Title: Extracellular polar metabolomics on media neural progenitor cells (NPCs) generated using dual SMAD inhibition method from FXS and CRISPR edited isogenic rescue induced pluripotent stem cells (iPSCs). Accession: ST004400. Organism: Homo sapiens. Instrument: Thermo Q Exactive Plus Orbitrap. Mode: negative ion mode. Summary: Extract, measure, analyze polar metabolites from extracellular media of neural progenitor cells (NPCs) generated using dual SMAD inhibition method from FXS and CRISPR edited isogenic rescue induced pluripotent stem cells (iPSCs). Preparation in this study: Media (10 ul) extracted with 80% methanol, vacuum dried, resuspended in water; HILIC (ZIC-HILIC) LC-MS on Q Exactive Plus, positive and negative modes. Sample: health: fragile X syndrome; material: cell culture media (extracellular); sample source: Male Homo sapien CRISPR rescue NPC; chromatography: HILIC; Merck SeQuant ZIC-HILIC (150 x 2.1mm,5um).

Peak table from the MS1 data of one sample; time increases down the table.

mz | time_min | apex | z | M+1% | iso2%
158.035 | 11.88 | 1.4e5 | - | - | -
96.055 | 11.88 | 1.3e5 | - | - | -
89.013 | 11.88 | 1.3e5 | - | - | -
169.051 | 11.88 | 1.2e5 | - | - | -
314.848 | 11.88 | 1.1e5 | - | - | -
243.100 | 11.88 | 1.1e5 | - | - | -
229.084 | 11.88 | 1.0e5 | - | - | -
118.003 | 11.88 | 9.7e4 | - | - | -
230.105 | 11.88 | 9.0e4 | - | - | -
213.078 | 11.88 | 8.7e4 | - | - | -
170.046 | 11.88 | 8.6e4 | - | - | -
223.073 | 11.88 | 7.9e4 | - | - | -
167.057 | 11.88 | 7.9e4 | - | - | -
147.055 | 11.88 | 7.6e4 | - | - | -
117.045 | 11.88 | 7.1e4 | - | - | -
267.100 | 11.88 | 6.8e4 | - | - | -
180.957 | 11.90 | 9.2e4 | - | - | -
212.937 | 11.90 | 7.1e4 | - | - | -
252.930 | 11.90 | 6.8e4 | - | - | -
115.050 | 11.93 | 6.4e4 | - | - | -
152.970 | 11.98 | 7.9e4 | - | - | -
370.869 | 12.00 | 1.7e5 | - | - | -
118.903 | 12.00 | 8.3e4 | - | - | -
75.993 | 12.00 | 7.2e4 | - | - | -
162.959 | 12.00 | 6.6e4 | - | - | -
74.992 | 12.02 | 4.2e5 | - | - | -
293.891 | 12.02 | 2.1e5 | - | - | -
134.041 | 12.02 | 6.2e4 | - | - | -
133.050 | 12.05 | 4.3e5 | 1 | 11 | -
294.888 | 12.07 | 1.5e5 | - | - | -
310.902 | 12.10 | 6.8e5 | - | - | -
172.965 | 12.10 | 8.8e4 | - | - | -
209.934 | 12.10 | 6.3e4 | - | - | -
94.971 | 12.12 | 1.4e5 | - | - | -
133.050 | 12.14 | 5.2e5 | - | - | -
146.054 | 12.14 | 1.0e5 | - | - | -
158.035 | 12.14 | 9.6e4 | - | - | -
199.073 | 12.14 | 9.5e4 | - | - | -
140.045 | 12.14 | 8.4e4 | - | - | -
151.061 | 12.14 | 7.7e4 | - | - | -
98.035 | 12.14 | 7.3e4 | - | - | -
137.071 | 12.14 | 7.0e4 | - | - | -
185.046 | 12.14 | 6.5e4 | - | - | -
123.901 | 12.17 | 7.2e4 | - | - | -
94.992 | 12.19 | 7.2e5 | - | - | -
392.864 | 12.22 | 9.1e4 | - | - | -
171.941 | 12.24 | 1.4e5 | - | - | -
94.976 | 12.24 | 1.2e5 | - | - | -
134.972 | 12.24 | 6.9e4 | - | - | -
90.965 | 12.26 | 9.2e4 | - | - | -
164.071 | 12.29 | 7.4e4 | - | - | -
132.019 | 12.31 | 6.6e4 | - | - | -
150.055 | 12.34 | 6.3e4 | - | - | -
174.961 | 12.38 | 2.2e5 | - | - | -
94.976 | 12.38 | 1.1e5 | - | - | -
158.071 | 12.38 | 6.5e4 | - | - | -
172.964 | 12.41 | 9.6e4 | - | - | -
102.026 | 12.41 | 6.5e4 | - | - | -
94.971 | 12.43 | 1.3e5 | - | - | -
78.958 | 12.43 | 6.7e4 | - | - | -
379.031 | 12.48 | 7.0e4 | - | - | -
294.179 | 12.48 | 6.0e4 | - | - | -
203.088 | 12.50 | 1.9e5 | - | - | -
172.964 | 12.50 | 8.7e4 | - | - | -
331.184 | 12.50 | 7.8e4 | 1 | 14 | 12
243.081 | 12.50 | 7.6e4 | - | - | -
219.066 | 12.50 | 7.0e4 | - | - | -
255.040 | 12.50 | 6.5e4 | - | - | -
313.186 | 12.53 | 3.0e5 | 1 | 16 | -
397.041 | 12.53 | 9.5e4 | 1 | 18 | -
170.081 | 12.53 | 6.4e4 | - | - | -
121.028 | 12.55 | 7.1e5 | - | - | -
146.094 | 12.55 | 1.0e5 | - | - | -
172.949 | 12.58 | 1.1e5 | - | - | -
457.021 | 12.58 | 7.0e4 | - | - | -
91.029 | 12.60 | 7.0e5 | - | - | -
133.050 | 12.60 | 4.8e5 | - | - | -
166.022 | 12.60 | 2.4e5 | - | - | -
185.090 | 12.60 | 1.3e5 | - | - | -
158.035 | 12.60 | 1.3e5 | - | - | -
212.094 | 12.60 | 1.1e5 | - | - | -
204.088 | 12.60 | 1.1e5 | - | - | -
89.013 | 12.60 | 1.0e5 | - | - | -
156.056 | 12.60 | 1.0e5 | - | - | -
205.072 | 12.60 | 1.0e5 | - | - | -
165.077 | 12.60 | 9.4e4 | - | - | -
135.019 | 12.60 | 9.2e4 | - | - | -
211.073 | 12.60 | 9.0e4 | - | - | -
110.043 | 12.60 | 8.7e4 | - | - | -
158.071 | 12.60 | 8.5e4 | - | - | -
244.084 | 12.60 | 8.5e4 | - | - | -
213.078 | 12.60 | 8.3e4 | - | - | -
149.035 | 12.60 | 8.2e4 | - | - | -
199.073 | 12.60 | 8.1e4 | - | - | -
147.055 | 12.60 | 8.0e4 | - | - | -
118.003 | 12.60 | 7.9e4 | - | - | -
172.051 | 12.60 | 7.9e4 | - | - | -
169.051 | 12.60 | 7.9e4 | - | - | -
140.045 | 12.60 | 7.5e4 | - | - | -
177.041 | 12.60 | 7.5e4 | - | - | -
153.030 | 12.60 | 7.2e4 | - | - | -
142.040 | 12.60 | 7.1e4 | - | - | -
170.046 | 12.60 | 6.8e4 | - | - | -
151.061 | 12.60 | 6.8e4 | - | - | -
137.046 | 12.60 | 6.7e4 | - | - | -
94.040 | 12.60 | 6.4e4 | - | - | -
212.057 | 12.60 | 6.1e4 | - | - | -
217.072 | 12.60 | 6.1e4 | - | - | -
126.055 | 12.63 | 5.3e5 | - | - | -
168.066 | 12.63 | 7.9e4 | - | - | -
150.041 | 12.63 | 6.2e4 | - | - | -
76.003 | 12.65 | 8.8e4 | - | - | -
203.093 | 12.65 | 7.6e4 | - | - | -
132.019 | 12.65 | 7.4e4 | - | - | -
100.003 | 12.65 | 6.9e4 | - | - | -
218.068 | 12.65 | 6.9e4 | - | - | -
123.030 | 12.65 | 6.1e4 | - | - | -
98.035 | 12.67 | 8.0e4 | - | - | -
191.093 | 12.67 | 7.8e4 | - | - | -
162.030 | 12.67 | 7.0e4 | - | - | -
91.039 | 12.72 | 6.1e4 | - | - | -
155.946 | 12.75 | 5.7e5 | - | - | -
118.021 | 12.75 | 8.9e4 | - | - | -
313.931 | 12.75 | 7.4e4 | - | - | -
172.965 | 12.77 | 9.6e4 | - | - | -
377.086 | 12.77 | 6.1e4 | - | - | -
156.943 | 12.79 | 3.9e5 | - | - | -
235.953 | 12.79 | 6.9e4 | - | - | -
341.109 | 12.82 | 6.9e5 | 1 | 13 | -
172.949 | 12.82 | 1.0e5 | - | - | -
221.154 | 12.82 | 7.3e4 | - | - | -
179.034 | 12.82 | 6.6e4 | - | - | -
233.924 | 12.84 | 4.2e5 | - | - | -
341.192 | 12.87 | 1.0e5 | 1 | 13 | -
175.953 | 12.87 | 6.4e4 | - | - | -
170.081 | 12.87 | 6.2e4 | - | - | -
172.951 | 12.89 | 1.1e5 | - | - | -
163.049 | 12.89 | 6.0e4 | - | - | -
142.040 | 12.91 | 7.0e4 | - | - | -
155.045 | 12.91 | 6.9e4 | - | - | -
153.055 | 12.91 | 6.3e4 | - | - | -
195.086 | 12.96 | 3.3e5 | - | - | -
213.084 | 12.96 | 1.5e5 | - | - | -
165.039 | 12.99 | 2.4e5 | - | - | -
178.058 | 12.99 | 1.5e5 | - | - | -
156.951 | 12.99 | 8.7e4 | - | - | -
384.192 | 12.99 | 6.2e4 | - | - | -
211.073 | 13.01 | 7.0e4 | - | - | -
370.202 | 13.01 | 1.0e5 | - | - | -
156.077 | 13.03 | 5.1e5 | 1 | 8 | -
347.216 | 13.03 | 2.5e5 | 1 | 12 | -
369.186 | 13.03 | 8.1e4 | - | - | -
126.018 | 13.03 | 7.1e4 | - | - | -
191.093 | 13.03 | 7.0e4 | - | - | -
169.097 | 13.06 | 3.8e5 | - | - | -
521.328 | 13.06 | 3.3e5 | 1 | 21 | 3
174.101 | 13.06 | 2.7e5 | - | - | -
485.027 | 13.06 | 1.3e5 | - | - | -
347.070 | 13.06 | 1.2e5 | 1 | 11 | -
695.440 | 13.06 | 8.9e4 | - | - | -
565.293 | 13.06 | 6.6e4 | - | - | -
369.198 | 13.08 | 7.6e5 | - | - | -
145.061 | 13.08 | 3.6e5 | - | - | -
118.050 | 13.08 | 1.4e5 | - | - | -
543.297 | 13.08 | 1.3e5 | 1 | 36 | -
154.061 | 13.11 | 2.1e5 | - | - | -
94.003 | 13.11 | 1.4e5 | - | - | -
173.111 | 13.11 | 1.2e5 | - | - | -
193.090 | 13.11 | 1.0e5 | - | - | -
104.034 | 13.11 | 1.0e5 | - | - | -
177.041 | 13.11 | 7.5e4 | - | - | -
343.064 | 13.11 | 6.2e4 | - | - | -
118.003 | 13.11 | 6.1e4 | - | - | -
195.050 | 13.13 | 1.0e5 | - | - | -
229.062 | 13.13 | 1.0e5 | - | - | -
172.964 | 13.13 | 1.0e5 | - | - | -
178.072 | 13.13 | 8.9e4 | - | - | -
175.953 | 13.15 | 6.7e4 | - | - | -
172.949 | 13.18 | 1.1e5 | - | - | -
137.046 | 13.23 | 6.6e4 | - | - | -
130.035 | 13.27 | 6.9e4 | - | - | -
195.905 | 13.30 | 1.9e5 | - | - | -
91.039 | 13.30 | 7.2e4 | - | - | -
156.066 | 13.30 | 6.5e4 | - | - | -
272.883 | 13.30 | 1.7e5 | - | - | -
234.921 | 13.32 | 2.8e5 | - | - | -
110.071 | 13.35 | 9.8e4 | - | - | -
192.911 | 13.37 | 6.4e4 | - | - | -
293.891 | 13.39 | 1.7e5 | - | - | -
157.030 | 13.39 | 6.5e4 | - | - | -
196.902 | 13.39 | 6.3e4 | - | - | -
172.950 | 13.42 | 9.6e4 | - | - | -
310.902 | 13.47 | 5.6e5 | - | - | -
311.902 | 13.49 | 1.4e5 | - | - | -
172.964 | 13.49 | 7.9e4 | - | - | -
172.950 | 13.51 | 9.0e4 | - | - | -
135.030 | 13.54 | 1.1e5 | - | - | -
185.046 | 13.54 | 8.8e4 | - | - | -
172.051 | 13.54 | 7.4e4 | - | - | -
114.932 | 13.56 | 1.0e5 | - | - | -
